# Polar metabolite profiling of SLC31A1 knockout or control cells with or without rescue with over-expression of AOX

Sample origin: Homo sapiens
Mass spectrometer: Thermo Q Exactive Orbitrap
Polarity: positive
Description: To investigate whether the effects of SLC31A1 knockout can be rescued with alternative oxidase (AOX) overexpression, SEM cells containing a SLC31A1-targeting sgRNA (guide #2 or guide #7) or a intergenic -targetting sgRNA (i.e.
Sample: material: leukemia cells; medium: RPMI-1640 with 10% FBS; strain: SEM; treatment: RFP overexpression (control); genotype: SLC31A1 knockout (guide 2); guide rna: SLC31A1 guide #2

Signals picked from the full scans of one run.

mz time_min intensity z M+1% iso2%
238.199 0.44 3.3e4 - - -
85.076 0.47 8.0e4 - - -
182.190 0.85 9.6e4 1 15 -
85.076 1.04 3.7e4 - - -
766.554 1.46 2.4e5 1 42 -
387.288 1.46 3.7e4 - - -
909.541 1.49 1.8e5 1 53 -
885.541 1.49 1.5e5 - - -
884.538 1.49 1.2e5 - - -
385.272 1.49 9.8e4 - - -
862.550 1.49 5.7e4 - - -
943.412 1.51 2.2e5 1 65 -
577.516 1.51 1.8e5 1 45 -
605.549 1.51 1.7e5 1 47 -
932.618 1.51 1.5e5 1 54 -
339.288 1.51 1.3e5 - - -
577.308 1.51 1.3e5 1 56 -
863.555 1.51 8.6e4 - - -
810.521 1.51 6.3e4 - - -
869.365 1.54 3.6e5 - - -
814.555 1.54 3.4e5 1 53 -
901.340 1.54 3.3e5 - - -
886.394 1.54 3.1e5 - - -
887.401 1.54 3.0e5 - - -
880.583 1.54 2.9e5 1 56 -
625.515 1.54 2.7e5 1 44 -
722.506 1.54 2.7e5 1 29 -
691.307 1.54 2.5e5 - - -
676.295 1.54 2.4e5 - - -
876.553 1.54 2.1e5 1 40 -
629.546 1.54 2.0e5 1 41 -
930.603 1.54 1.9e5 1 53 -
603.533 1.54 1.8e5 - - -
774.534 1.54 1.6e5 1 69 -
886.548 1.54 1.6e5 - - -
658.288 1.54 1.5e5 - - -
100.509 1.54 1.5e5 - - -
628.190 1.54 1.3e5 - - -
878.564 1.54 1.3e5 1 54 -
536.504 1.54 1.3e5 - - -
